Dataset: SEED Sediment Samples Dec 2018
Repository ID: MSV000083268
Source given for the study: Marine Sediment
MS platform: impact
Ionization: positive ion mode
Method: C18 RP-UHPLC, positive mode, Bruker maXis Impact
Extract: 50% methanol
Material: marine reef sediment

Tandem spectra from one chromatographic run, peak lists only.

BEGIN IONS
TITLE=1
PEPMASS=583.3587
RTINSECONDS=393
583.3573 999
307.2666 161
133.0848 159
558.0165 82
580.3445 68
580.8516 52
308.2709 51
END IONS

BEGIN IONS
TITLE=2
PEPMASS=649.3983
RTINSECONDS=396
649.3951 999
307.2617 176
646.3837 91
133.0882 86
308.2691 52
647.3884 44
177.1115 40
646.8958 39
145.0838 34
393.2969 32
END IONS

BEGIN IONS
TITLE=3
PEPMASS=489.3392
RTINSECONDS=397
489.3386 999
265.0821 137
365.1509 39
419.1823 28
401.1760 26
266.0820 25
END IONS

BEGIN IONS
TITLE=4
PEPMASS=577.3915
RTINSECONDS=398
577.3925 999
124.9992 196
169.0259 176
575.3524 81
177.1116 31
257.0769 27
307.2620 26
257.2478 26
575.2855 24
213.0505 24
133.0869 24
473.3541 22
407.1594 22
END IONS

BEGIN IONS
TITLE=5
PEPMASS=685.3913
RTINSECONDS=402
685.3890 999
605.4285 359
606.4323 182
667.3871 173
543.3903 121
683.3952 79
580.3252 51
END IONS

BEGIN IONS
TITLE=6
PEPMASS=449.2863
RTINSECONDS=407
449.2867 999
185.0202 28
127.0371 27
END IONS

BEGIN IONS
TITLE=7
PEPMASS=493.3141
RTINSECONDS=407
493.3148 999
104.1068 55
132.1042 48
245.2286 35
437.1865 35
164.9237 35
END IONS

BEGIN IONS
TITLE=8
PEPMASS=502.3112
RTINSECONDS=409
502.3088 999
307.2649 299
281.0445 206
89.0601 131
308.2702 128
499.8000 125
133.0871 113
95.0839 107
299.0546 106
499.3061 91
251.0795 84
371.1569 79
485.3037 71
67.0599 63
69.0702 61
END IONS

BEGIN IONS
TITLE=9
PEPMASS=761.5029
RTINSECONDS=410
761.5031 999
308.2666 9
307.2629 7
759.4953 6
END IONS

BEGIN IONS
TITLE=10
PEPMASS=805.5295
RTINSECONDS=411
805.5295 999
308.2644 12
803.5137 10
691.4402 7
307.2556 6
END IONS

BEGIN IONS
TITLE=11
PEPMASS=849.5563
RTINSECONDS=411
849.5554 999
847.5412 59
453.3216 40
807.9961 34
307.2648 32
809.0060 27
END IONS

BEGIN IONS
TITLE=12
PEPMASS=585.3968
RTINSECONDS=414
585.3958 999
227.1991 174
228.2005 35
582.3574 33
558.0126 30
583.3771 29
133.0849 28
END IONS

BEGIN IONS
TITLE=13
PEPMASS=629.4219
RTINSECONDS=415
629.4236 999
227.1990 41
307.2610 27
563.8434 17
563.3439 15
228.2049 12
627.4186 10
626.0408 10
626.3915 7
END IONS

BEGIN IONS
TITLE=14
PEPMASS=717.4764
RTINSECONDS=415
717.4777 999
307.2620 14
END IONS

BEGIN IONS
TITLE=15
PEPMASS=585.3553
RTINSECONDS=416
227.2007 999
558.0129 265
307.2614 203
228.2029 186
519.8196 138
583.3904 130
89.0583 120
519.3141 120
582.3544 116
582.8488 110
559.0194 102
133.0979 83
END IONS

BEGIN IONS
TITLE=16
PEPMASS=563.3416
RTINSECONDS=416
563.3398 999
227.2009 214
307.2650 69
228.2041 41
89.0607 28
560.3320 18
463.2591 17
333.1798 14
519.8182 12
497.7949 11
80.9486 11
107.0887 11
560.8416 11
END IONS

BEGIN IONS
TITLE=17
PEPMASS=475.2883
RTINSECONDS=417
475.2872 999
227.2002 599
228.2036 101
472.2796 37
472.7817 22
133.0850 19
89.0592 17
377.2157 16
109.1024 14
174.0710 13
333.1878 13
233.0702 11
473.2765 10
196.0876 10
240.1128 10
277.0952 9
183.1734 8
189.0405 8
177.1100 8
95.0859 8
229.2048 8
85.1020 7
289.1585 7
251.0797 7
218.0975 6
296.1761 6
END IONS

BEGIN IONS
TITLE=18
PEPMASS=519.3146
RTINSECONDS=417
519.3146 999
227.1997 399
228.2038 69
516.3023 43
453.2733 32
89.0603 31
439.2436 30
461.7543 28
233.0707 24
333.1858 18
277.0994 15
307.2694 14
END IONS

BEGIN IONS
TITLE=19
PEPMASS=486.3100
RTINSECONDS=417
227.1997 999
453.2724 156
228.2045 154
233.0672 59
265.0795 47
461.2538 41
465.2181 40
333.1920 36
277.0981 36
439.2416 35
453.7711 32
89.0591 31
251.0773 31
183.1747 28
133.0867 28
439.7474 24
229.2140 22
461.7635 22
454.2812 20
189.0409 20
356.1416 19
207.0539 18
END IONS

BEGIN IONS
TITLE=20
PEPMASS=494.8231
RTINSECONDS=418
227.1998 999
228.2051 178
493.3188 137
218.0979 107
89.0609 78
233.0723 72
133.0872 60
251.0665 59
277.1021 48
377.2168 45
95.0848 40
196.0865 39
428.2471 39
472.2878 34
240.1082 33
207.0506 33
431.2584 32
363.1945 29
417.7307 28
295.1164 28
END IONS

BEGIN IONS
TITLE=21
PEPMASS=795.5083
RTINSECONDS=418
795.5086 999
227.2001 15
228.2036 10
END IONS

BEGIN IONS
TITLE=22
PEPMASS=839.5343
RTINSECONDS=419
839.5345 999
227.2004 23
228.2036 15
707.4587 14
END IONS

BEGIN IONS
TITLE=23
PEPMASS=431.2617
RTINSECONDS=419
227.2006 999
431.2598 302
196.0845 195
228.2040 154
428.2561 131
174.0737 127
321.1169 103
89.0595 102
161.0619 90
428.7511 89
429.3220 77
233.0712 70
290.1057 67
365.1571 65
152.0592 60
251.0783 52
189.0436 51
207.0528 50
229.2104 47
240.1132 46
197.0906 44
429.2650 43
END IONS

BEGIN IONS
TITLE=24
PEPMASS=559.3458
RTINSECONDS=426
559.3461 999
151.1101 60
323.2573 42
133.1014 38
86.0957 28
END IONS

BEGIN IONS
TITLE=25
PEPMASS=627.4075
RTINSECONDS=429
627.4087 999
624.0356 259
625.0363 52
542.0109 42
624.3761 23
323.2597 17
227.1997 13
560.0157 11
415.9817 10
625.3857 10
END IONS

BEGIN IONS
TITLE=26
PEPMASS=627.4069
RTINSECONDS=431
627.4084 999
624.0354 782
625.0409 196
541.9999 65
479.9897 64
477.9886 61
541.0146 41
395.9745 38
622.0273 37
END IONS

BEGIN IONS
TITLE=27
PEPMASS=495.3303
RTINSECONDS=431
495.3316 999
251.0649 447
493.2907 171
171.0998 110
363.1906 91
252.0676 87
364.1908 55
413.3212 55
120.9664 46
381.1642 39
233.0510 29
END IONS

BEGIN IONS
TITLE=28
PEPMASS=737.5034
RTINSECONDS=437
737.5036 999
END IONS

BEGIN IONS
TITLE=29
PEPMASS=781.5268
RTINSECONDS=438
781.5328 999
778.5090 52
END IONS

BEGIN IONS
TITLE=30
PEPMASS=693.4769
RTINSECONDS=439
693.4777 999
691.4310 21
303.2278 18
END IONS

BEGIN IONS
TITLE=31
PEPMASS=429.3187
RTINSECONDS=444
429.3191 999
311.2926 129
312.2956 16
END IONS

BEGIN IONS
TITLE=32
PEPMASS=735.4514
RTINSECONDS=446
735.4515 999
733.4668 174
732.4642 62
END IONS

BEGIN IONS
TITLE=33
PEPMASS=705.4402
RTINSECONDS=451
705.4399 999
354.0832 25
END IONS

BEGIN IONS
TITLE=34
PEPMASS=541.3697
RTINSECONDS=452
541.3688 999
227.2027 180
228.2029 84
END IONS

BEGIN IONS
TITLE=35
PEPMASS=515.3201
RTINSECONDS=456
515.3185 999
283.2626 60
513.5059 37
341.9649 35
END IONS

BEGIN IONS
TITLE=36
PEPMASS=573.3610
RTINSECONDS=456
573.3607 999
227.1981 49
89.0599 28
395.3752 22
END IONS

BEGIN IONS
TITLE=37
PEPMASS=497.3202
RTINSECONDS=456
497.3177 999
227.2008 46
END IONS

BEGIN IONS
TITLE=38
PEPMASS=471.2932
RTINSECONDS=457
471.2930 999
133.0844 17
289.1603 17
103.0753 15
333.1840 14
89.0591 13
354.0760 13
271.1121 13
132.9881 11
198.2036 11
END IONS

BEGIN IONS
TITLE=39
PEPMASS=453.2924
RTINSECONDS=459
453.2931 999
451.2975 98
450.2859 41
103.0740 38
END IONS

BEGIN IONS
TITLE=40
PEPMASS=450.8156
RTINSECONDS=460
227.1991 999
END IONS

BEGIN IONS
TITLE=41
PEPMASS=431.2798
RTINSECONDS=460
431.2797 999
428.2728 83
156.9968 60
154.9800 60
428.7720 59
138.9881 56
429.3224 52
135.1199 46
END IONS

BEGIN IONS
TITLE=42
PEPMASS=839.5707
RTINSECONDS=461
839.5713 999
836.6144 11
END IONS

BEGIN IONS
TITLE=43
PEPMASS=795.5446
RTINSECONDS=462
795.5455 999
END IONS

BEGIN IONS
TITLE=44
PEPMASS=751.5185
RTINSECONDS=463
751.5182 999
END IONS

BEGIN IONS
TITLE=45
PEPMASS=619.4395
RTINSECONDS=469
619.4396 999
540.0062 270
477.9894 102
558.0170 82
475.9948 55
455.9877 53
393.9714 50
413.9758 37
415.9718 35
331.9540 25
351.9597 22
541.0135 22
457.9843 14
395.9650 13
289.9466 12
291.9386 12
353.9549 12
290.9282 11
373.9664 10
125.9899 10
269.9355 10
311.9439 9
329.9591 9
478.9869 9
333.9493 9
411.9837 8
248.9803 8
287.9489 8
END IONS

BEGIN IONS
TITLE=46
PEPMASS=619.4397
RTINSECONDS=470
619.4395 999
540.0063 385
477.9897 126
558.0175 119
475.9932 81
393.9706 79
455.9869 66
331.9535 53
415.9726 44
413.9763 38
541.0095 27
457.9827 26
351.9614 22
353.9534 18
289.9429 18
269.9377 16
291.9383 15
559.0165 14
352.9425 14
391.9749 14
290.9280 13
309.9510 13
373.9658 12
292.9232 12
496.0016 12
333.9489 12
287.9457 11
329.9567 11
END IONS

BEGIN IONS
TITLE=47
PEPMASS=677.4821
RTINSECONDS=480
677.4812 999
307.2639 127
308.2685 26
END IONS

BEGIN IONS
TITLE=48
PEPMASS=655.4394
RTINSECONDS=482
655.4398 999
653.4070 7
END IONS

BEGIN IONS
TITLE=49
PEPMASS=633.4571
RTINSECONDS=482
633.4553 999
307.2637 190
353.2647 81
308.2636 30
END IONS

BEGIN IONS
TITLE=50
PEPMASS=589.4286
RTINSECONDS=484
589.4283 999
307.2632 153
558.0114 68
80.9476 50
575.5154 35
END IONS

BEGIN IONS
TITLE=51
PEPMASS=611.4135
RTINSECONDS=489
611.4122 999
354.0749 31
609.3738 31
END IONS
